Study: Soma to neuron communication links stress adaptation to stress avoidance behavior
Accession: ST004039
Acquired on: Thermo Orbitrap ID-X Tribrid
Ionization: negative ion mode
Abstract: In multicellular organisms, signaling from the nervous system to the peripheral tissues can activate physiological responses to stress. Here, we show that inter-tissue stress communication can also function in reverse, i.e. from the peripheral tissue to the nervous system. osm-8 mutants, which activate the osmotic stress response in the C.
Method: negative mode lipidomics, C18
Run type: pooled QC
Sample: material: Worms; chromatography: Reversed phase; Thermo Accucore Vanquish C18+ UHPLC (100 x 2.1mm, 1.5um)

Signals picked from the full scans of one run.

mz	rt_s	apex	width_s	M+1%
547.276	996	9.2e4	40	-
359.134	996	9.0e4	161	-
533.260	996	8.8e4	30	-
905.520	996	8.6e4	8	-
465.234	996	7.3e4	207	-
595.542	996	6.6e4	38	-
376.169	996	6.1e4	14	-
314.010	996	5.4e4	30	-
325.275	996	5.4e4	69	-
605.478	996	4.9e4	21	-
300.153	996	4.7e4	34	-
448.227	996	4.6e4	34	-
471.296	996	4.3e4	30	-
420.232	996	4.2e4	18	-
892.564	998	7.9e4	11	-
435.260	998	7.2e4	70	-
325.129	998	5.5e4	12	-
413.254	998	5.5e4	67	-
741.624	999	7.9e4	9	-
686.593	1001	2.1e5	6	-
927.677	1001	2.1e5	6	61
814.640	1001	1.7e5	6	-
790.548	1001	1.6e5	6	-
732.599	1001	1.0e5	6	-
549.292	1001	7.6e4	24	-
441.213	1001	5.0e4	29	-
559.348	1001	4.6e4	14	-
890.692	1003	2.8e5	6	67
743.640	1003	2.1e5	6	-
639.520	1003	1.9e5	15	33
664.588	1003	1.8e5	8	-
626.547	1003	1.7e5	6	-
879.703	1003	8.0e4	11	-
341.124	1003	5.6e4	32	-
257.240	1003	5.4e4	29	-
917.521	1003	5.1e4	8	-
513.270	1003	4.5e4	17	-
325.311	1003	4.3e4	37	-
469.244	1003	4.2e4	24	-
840.573	1004	2.0e5	6	-
820.534	1004	9.1e4	8	-
1373.170	1004	8.1e4	11	-
521.260	1004	5.8e4	32	-
272.122	1004	5.8e4	34	-
273.171	1004	5.0e4	27	-
907.711	1006	1.9e5	8	-
547.312	1006	7.8e4	27	-
383.207	1006	6.7e4	32	-
507.354	1006	6.4e4	91	-
531.244	1006	6.0e4	34	-
397.259	1006	5.7e4	14	-
254.220	1006	4.9e4	73	-
257.212	1006	4.7e4	20	-
861.641	1007	3.8e5	8	54
608.562	1007	2.7e5	8	-
1490.152	1007	2.6e5	6	82
834.622	1007	2.0e5	6	-
940.669	1007	1.2e5	6	-
271.228	1007	8.3e4	500	-
463.218	1007	8.2e4	123	-
281.139	1007	7.9e4	29	-
432.232	1007	7.0e4	75	-
375.238	1007	6.8e4	26	-
280.236	1007	6.6e4	38	-
360.174	1007	6.6e4	18	-
434.211	1007	6.5e4	62	-
447.260	1007	5.8e4	32	-
427.270	1007	5.6e4	26	-
561.291	1007	5.6e4	24	-
439.306	1007	5.5e4	14	-
353.160	1007	4.8e4	24	-
297.098	1007	4.8e4	15	-
325.275	1007	4.7e4	23	-
391.233	1007	4.6e4	32	-
411.202	1007	4.6e4	24	-
469.353	1007	4.5e4	9	-
874.653	1009	3.3e5	12	50
703.551	1009	2.4e5	8	-
793.570	1009	1.5e5	11	58
1461.144	1009	9.7e4	6	-
311.259	1009	8.6e4	20	-
413.291	1009	8.5e4	18	-
353.196	1009	7.4e4	82	-
519.244	1009	7.2e4	108	-
397.223	1009	7.2e4	20	-
535.312	1009	7.1e4	14	-
385.150	1009	6.9e4	27	-
358.195	1009	6.7e4	32	-
485.239	1009	6.6e4	18	-
591.338	1009	6.5e4	21	-
561.328	1009	6.5e4	20	-
505.229	1009	6.3e4	26	-
413.327	1009	5.8e4	30	-
431.265	1009	5.7e4	23	-
420.232	1009	5.7e4	11	-
395.316	1009	5.4e4	15	-
367.249	1009	5.2e4	21	-
346.158	1009	5.0e4	29	-
457.317	1009	4.9e4	17	-
443.301	1009	4.9e4	20	-
330.164	1009	4.8e4	29	-
281.103	1009	4.5e4	20	-
459.296	1009	4.5e4	21	-
641.518	1010	2.7e5	6	-
848.637	1010	1.8e5	9	56
493.229	1010	1.0e5	26	-
1484.140	1010	9.0e4	8	134
830.500	1010	7.5e4	8	53
271.082	1010	7.1e4	75	-
501.270	1010	7.0e4	30	-
387.275	1010	6.6e4	29	-
343.249	1010	5.9e4	32	-
429.285	1010	5.5e4	20	-
455.228	1010	5.1e4	18	-
270.215	1010	4.7e4	29	-
369.228	1010	4.4e4	20	-
589.286	1010	4.2e4	17	-
878.660	1012	8.4e4	8	-
441.322	1012	7.4e4	24	-
575.307	1012	7.4e4	128	-
515.249	1012	6.2e4	59	-
455.337	1012	5.7e4	20	-
463.328	1012	5.6e4	93	-
447.187	1012	5.6e4	20	-
390.185	1012	5.4e4	47	-
301.093	1012	5.3e4	21	-
415.270	1012	4.7e4	21	-
483.369	1012	4.4e4	12	-
551.540	1013	3.6e5	6	41
957.687	1013	2.7e5	9	62
796.585	1013	2.7e5	6	55
399.166	1013	5.4e4	26	-
507.244	1013	4.9e4	66	-
388.205	1013	4.2e4	14	-
866.588	1015	1.1e5	5	-
782.606	1015	9.6e4	6	-
801.648	1015	5.9e4	11	-
972.695	1016	2.8e5	8	-
746.570	1016	2.2e5	8	53
866.648	1016	1.9e5	5	-
882.658	1016	1.4e5	6	63
798.562	1018	1.2e5	8	-
418.216	1018	4.9e4	31	-
822.601	1019	3.3e5	8	53
658.554	1019	1.4e5	6	-
783.563	1019	9.4e4	6	-
537.346	1019	7.0e4	155	-
989.713	1019	5.9e4	8	-
838.593	1021	2.8e5	8	53
583.567	1021	2.1e5	6	-
682.527	1021	8.0e4	20	-
613.505	1021	7.9e4	6	-
757.618	1022	2.0e5	6	-
365.267	1022	1.0e5	18	-
846.657	1022	5.6e4	6	-
656.510	1022	5.0e4	9	-
317.977	1022	4.9e4	14	-
798.600	1024	9.9e4	6	50
995.726	1024	8.7e4	9	71
337.236	1024	8.1e4	17	-
305.023	1024	5.5e4	12	-
714.625	1025	3.3e5	6	52
941.692	1025	8.3e4	6	-
627.520	1025	7.9e4	6	-
299.006	1025	4.2e4	12	-
834.600	1027	1.3e5	6	-
741.567	1027	1.1e5	5	-
828.391	1028	3.6e5	8	-
854.588	1028	3.6e5	9	-
742.332	1028	3.2e5	6	-
708.614	1028	2.7e5	11	-
670.599	1028	2.0e5	6	-
746.570	1028	2.0e5	6	-
884.674	1028	1.5e5	11	-
768.590	1028	1.4e5	6	56
900.668	1030	2.3e5	9	45
628.543	1030	1.6e5	5	-
1396.170	1032	2.9e5	8	81
592.567	1032	2.5e5	6	-
847.689	1032	1.4e5	11	-
1342.158	1032	1.3e5	6	93
838.676	1032	1.2e5	6	-
710.636	1032	1.2e5	9	-
638.572	1032	1.1e5	8	-
443.247	1032	1.1e5	8	-
754.618	1032	9.9e4	6	-
738.624	1032	8.2e4	12	-
780.565	1033	3.4e5	8	42
782.650	1033	3.3e5	8	-
698.593	1033	2.9e5	9	48
796.629	1033	2.9e5	12	41
906.848	1033	2.9e5	9	59
686.620	1033	2.3e5	8	-
665.583	1033	2.2e5	6	-
706.610	1033	2.0e5	6	-
752.603	1033	2.0e5	11	-
711.590	1033	1.8e5	6	-
712.609	1033	1.8e5	8	-
878.817	1033	1.8e5	8	67
705.564	1033	1.6e5	18	-
